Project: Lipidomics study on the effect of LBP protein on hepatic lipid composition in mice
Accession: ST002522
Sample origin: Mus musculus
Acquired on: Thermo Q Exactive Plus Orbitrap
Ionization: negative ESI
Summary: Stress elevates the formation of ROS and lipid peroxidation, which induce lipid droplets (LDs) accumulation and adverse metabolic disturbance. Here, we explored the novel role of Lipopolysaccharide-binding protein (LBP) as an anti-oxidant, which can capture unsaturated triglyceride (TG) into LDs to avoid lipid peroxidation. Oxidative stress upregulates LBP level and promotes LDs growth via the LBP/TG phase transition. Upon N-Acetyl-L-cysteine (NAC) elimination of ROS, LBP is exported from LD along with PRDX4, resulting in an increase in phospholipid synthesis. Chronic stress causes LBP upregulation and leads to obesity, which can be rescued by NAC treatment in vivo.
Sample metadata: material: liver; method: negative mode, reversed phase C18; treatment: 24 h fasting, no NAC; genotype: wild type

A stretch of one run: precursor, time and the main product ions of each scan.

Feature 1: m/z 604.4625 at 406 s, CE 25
strong (>30%): 604.4626
weak (<5%): 79.0524 301.2187 498.6036 568.1021

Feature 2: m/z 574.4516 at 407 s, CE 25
strong (>30%): 574.4512

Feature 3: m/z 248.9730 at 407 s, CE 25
strong (>30%): 248.9729
weak (<5%): 112.9846 154.9726

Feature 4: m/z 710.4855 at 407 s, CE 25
strong (>30%): 216.8108 230.8385 301.2357 317.1011 502.6942

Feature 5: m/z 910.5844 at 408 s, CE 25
strong (>30%): 112.9845 283.2644 301.2162 341.2114
medium (5-30%): 152.9959 160.9491 168.0446 508.3432 705.7569 731.3619 832.5485

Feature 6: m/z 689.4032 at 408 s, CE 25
strong (>30%): 138.0573 216.2074 255.2333 643.3999

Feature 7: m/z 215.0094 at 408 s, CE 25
strong (>30%): 215.0093
weak (<5%): 214.9600 215.0576 215.1283

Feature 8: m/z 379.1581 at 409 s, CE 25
strong (>30%): 379.1579
medium (5-30%): 99.9246 115.9195 116.9274 174.9550 301.2188 375.1271
weak (<5%): 171.1417 172.7996 173.7994 335.1665

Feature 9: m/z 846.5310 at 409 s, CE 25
strong (>30%): 251.2009 283.2694 295.2277 327.2335 786.5615
medium (5-30%): 224.0673 226.7590 255.2339 301.2201 303.2311 321.2422 476.2789
weak (<5%): 257.7971 262.1525 332.2655 523.5117 547.7927 778.5409

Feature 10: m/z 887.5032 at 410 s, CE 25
strong (>30%): 281.2485 327.2328 819.5190
medium (5-30%): 113.0230 279.2322 283.2428 329.2488
weak (<5%): 91.0569 152.9947 229.1957 281.2847 301.2409 327.2775 559.2995 577.2989

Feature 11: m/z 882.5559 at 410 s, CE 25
strong (>30%): 255.2326 480.3098
medium (5-30%): 78.9580 152.9950 224.0683 241.0112 297.2230 301.2175 303.2327 341.2129 804.5214
weak (<5%): 122.9843 168.0426 187.1496 281.2514 304.2371 323.2008 822.5338

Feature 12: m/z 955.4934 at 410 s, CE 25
strong (>30%): 281.2486 327.2331 819.5197
medium (5-30%): 226.9976 283.2432 301.2162 887.5262
weak (<5%): 91.0575 152.9950 227.0220 229.1989 267.0273 287.1075 326.3842 329.2494 623.5908 819.6753

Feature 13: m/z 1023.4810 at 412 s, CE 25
strong (>30%): 281.2486 327.2329 819.5176
medium (5-30%): 112.9841 155.8817 235.9680 283.2421 757.3591 856.6591 868.1237 887.5320
weak (<5%): 124.0065

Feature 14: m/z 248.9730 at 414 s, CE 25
strong (>30%): 248.9729
weak (<5%): 112.9846 154.9729 226.9104

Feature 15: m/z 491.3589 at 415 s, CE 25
strong (>30%): 77.4709 92.6000 106.3291 166.8178 199.5880 231.3909

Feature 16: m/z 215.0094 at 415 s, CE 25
strong (>30%): 215.0093
weak (<5%): 214.9598 215.0487 215.0580 215.1277

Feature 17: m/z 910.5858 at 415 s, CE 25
strong (>30%): 112.9846 227.1689 283.2639 301.2089 341.2118
medium (5-30%): 78.9101 174.9489 277.1227 297.2187 355.2277 502.7812 552.6000 910.5767

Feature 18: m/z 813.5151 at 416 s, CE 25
strong (>30%): 279.2324 301.2224 813.5173
medium (5-30%): 75.0076 113.0234 175.0245 195.1209 254.7206 277.2172 500.7009 511.2917 529.7891 556.6539 745.4948 751.8058 776.6633

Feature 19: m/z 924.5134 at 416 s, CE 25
strong (>30%): 152.9950 327.2319 328.2360 329.2397 433.2351 434.2395 864.5436 924.5133
medium (5-30%): 78.9580 124.0758 227.8033 279.2338 283.2434 284.2460 301.2288 489.2620 553.3168 863.5424

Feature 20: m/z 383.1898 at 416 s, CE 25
strong (>30%): 383.1880
medium (5-30%): 99.9246 116.9276 300.1345 309.2803 327.2902

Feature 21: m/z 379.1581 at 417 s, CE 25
strong (>30%): 379.1581
medium (5-30%): 99.9248 115.9193 116.9277 174.9563 301.2254 375.1259
weak (<5%): 168.0412 343.0576 354.7889

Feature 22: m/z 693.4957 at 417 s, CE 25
strong (>30%): 211.0669 248.0820 248.1354 279.2312 301.2045 603.5605

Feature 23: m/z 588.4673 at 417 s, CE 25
strong (>30%): 588.4672
weak (<5%): 147.1126 303.2330 321.7003 363.0926 528.3088 544.1719

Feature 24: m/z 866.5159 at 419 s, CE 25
strong (>30%): 112.9846 806.5338
medium (5-30%): 255.2334 281.2268 301.2304 343.2284 480.3082
weak (<5%): 101.0233 168.0443 224.0700 244.0439 279.2338 288.2560 327.2322 424.9887 463.9996 504.1202 760.6801

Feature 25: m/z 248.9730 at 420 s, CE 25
strong (>30%): 248.9730
weak (<5%): 112.9846 154.9730

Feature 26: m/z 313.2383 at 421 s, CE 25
strong (>30%): 75.0076 255.2343 313.2384
medium (5-30%): 230.1004 269.2122 301.2177

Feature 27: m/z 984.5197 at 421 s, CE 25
strong (>30%): 112.9847
medium (5-30%): 180.9727 301.2020 301.2426
weak (<5%): 117.0887 129.1355 207.0682 736.6122

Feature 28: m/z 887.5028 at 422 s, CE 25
strong (>30%): 281.2483 327.2329 819.5189
medium (5-30%): 131.8884 138.8481 152.9948 283.2418 310.1735 317.2122 329.2531 827.5665

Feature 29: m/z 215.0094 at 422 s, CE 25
strong (>30%): 215.0092
weak (<5%): 214.9598 215.0482 215.0575 215.1274

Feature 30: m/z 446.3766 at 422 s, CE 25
strong (>30%): 446.3763
weak (<5%): 227.3134 301.2280

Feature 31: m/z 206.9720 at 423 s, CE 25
strong (>30%): 162.9821 206.9721
medium (5-30%): 118.9919 121.0287 164.8945
weak (<5%): 109.0282 110.9361 133.1180 139.0057 179.1261

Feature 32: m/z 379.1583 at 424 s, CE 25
strong (>30%): 379.1581
medium (5-30%): 99.9249 115.9196 116.9275 174.9559 301.2307
weak (<5%): 110.9375

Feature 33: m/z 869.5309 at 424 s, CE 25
strong (>30%): 329.2484 869.5222
medium (5-30%): 183.0428 241.0120 267.2317 281.2469 285.2586 301.2024 301.2414 331.2619 809.5538

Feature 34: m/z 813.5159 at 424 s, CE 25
strong (>30%): 813.5159
medium (5-30%): 113.0234 198.8464 253.2152 255.2329 268.8350 277.2183 279.2313 281.2484 301.2187 303.2329 326.6522 387.6623 479.7028 619.8954 745.5026

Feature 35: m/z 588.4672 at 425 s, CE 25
strong (>30%): 588.4669
weak (<5%): 147.1123 303.2324

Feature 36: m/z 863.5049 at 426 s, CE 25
strong (>30%): 281.2484 303.2328 795.5188
weak (<5%): 91.0197 221.9802 259.2437 327.2319 836.3397

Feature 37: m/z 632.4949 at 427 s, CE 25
strong (>30%): 632.4932
weak (<5%): 78.0430 112.0212 213.1156 301.2271 364.2534 365.2561 366.2519

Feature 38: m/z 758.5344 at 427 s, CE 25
strong (>30%): 283.2624 295.2276 301.2210 327.2315 758.5410
medium (5-30%): 80.9610 110.9298 251.2021 281.2267 293.2141 294.2159 463.8398 552.5648

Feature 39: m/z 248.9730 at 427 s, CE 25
strong (>30%): 248.9730
weak (<5%): 112.9847

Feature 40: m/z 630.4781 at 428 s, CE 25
strong (>30%): 364.2525 630.4778
medium (5-30%): 301.2181
weak (<5%): 110.9464 112.9589 283.7088 378.2654 414.4976

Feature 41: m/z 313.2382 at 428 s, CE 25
strong (>30%): 75.0076 313.2381
medium (5-30%): 90.1192 110.9395 119.9364 255.2336 269.2139

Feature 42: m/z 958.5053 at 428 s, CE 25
strong (>30%): 112.9845
medium (5-30%): 121.0732 170.1559 287.8731 483.1430 613.2184 640.0198

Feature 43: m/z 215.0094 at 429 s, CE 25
strong (>30%): 215.0093
weak (<5%): 214.9603 214.9703 215.0578 215.1273

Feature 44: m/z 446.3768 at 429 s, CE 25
strong (>30%): 446.3768
medium (5-30%): 301.2171
weak (<5%): 125.9085 129.8623 145.8582 158.8767 169.0226

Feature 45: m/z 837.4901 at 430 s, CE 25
strong (>30%): 279.2328 769.5029
medium (5-30%): 152.9952 529.3022
weak (<5%): 301.2094 415.2269 489.2612 507.2673

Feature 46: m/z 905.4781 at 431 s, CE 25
strong (>30%): 279.2330 769.5041
medium (5-30%): 301.2288
weak (<5%): 144.8875 152.9953 267.0251 270.9757 489.7115 692.6640 769.6257 837.5024

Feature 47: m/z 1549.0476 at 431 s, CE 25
strong (>30%): 279.2328 769.5039 770.5059
medium (5-30%): 152.9949 279.1986 280.2369 301.2330
weak (<5%): 75.7895 85.6110 91.2529 94.6991 125.0490 149.0451 339.0767 415.2245 523.4961 548.3878 563.7107

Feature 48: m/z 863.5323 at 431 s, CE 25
strong (>30%): 281.2490 303.2335 795.5145 863.5334
medium (5-30%): 75.0075 85.0283 113.0233 246.8818 259.2424 301.2377 327.2325

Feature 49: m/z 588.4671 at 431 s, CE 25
strong (>30%): 588.4669
weak (<5%): 147.1125 303.2345

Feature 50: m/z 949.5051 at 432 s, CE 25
strong (>30%): 881.5184
medium (5-30%): 241.0114 255.2338 301.2168 327.2344 391.2268 553.2773
weak (<5%): 77.0720 222.9998 299.3641

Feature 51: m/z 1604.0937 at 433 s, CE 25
strong (>30%): 279.2330 764.5243
medium (5-30%): 227.5320 277.2169 279.2664
weak (<5%): 81.1589 82.2536 110.9389 168.0453 182.9464 280.2352 368.8360 502.2917 508.9613 824.5349 1068.6072 1303.3384 1313.7014

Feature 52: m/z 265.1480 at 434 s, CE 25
strong (>30%): 265.1479
weak (<5%): 96.9590

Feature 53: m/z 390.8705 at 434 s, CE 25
strong (>30%): 202.9285 255.2329
medium (5-30%): 116.9254

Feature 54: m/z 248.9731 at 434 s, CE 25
strong (>30%): 248.9730
weak (<5%): 112.9846

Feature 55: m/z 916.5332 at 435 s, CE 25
strong (>30%): 112.9847
weak (<5%): 228.2870 301.2122 327.2325 788.5101 805.8678

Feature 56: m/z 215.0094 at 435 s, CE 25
strong (>30%): 215.0093
weak (<5%): 215.0486 215.0585 215.1270

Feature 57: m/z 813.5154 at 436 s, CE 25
strong (>30%): 112.9847 253.2166 813.5179
medium (5-30%): 75.0076 301.2011 301.2411 327.2313 503.2849 580.8359

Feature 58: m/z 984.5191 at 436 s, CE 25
strong (>30%): 112.9847
medium (5-30%): 180.9718 301.1999 301.2406 439.9004 816.1129
weak (<5%): 188.8406 363.1708 377.1525 688.1965 867.6405 871.5430 880.3743

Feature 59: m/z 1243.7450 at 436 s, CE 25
strong (>30%): 221.1547 655.4230 709.4354
medium (5-30%): 103.0877 274.7889 431.5084 763.4459 820.5648 1243.7637

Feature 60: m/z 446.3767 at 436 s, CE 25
strong (>30%): 446.3779
medium (5-30%): 80.4931 95.3636 118.8962 140.6252 156.2382 160.8288 169.5047
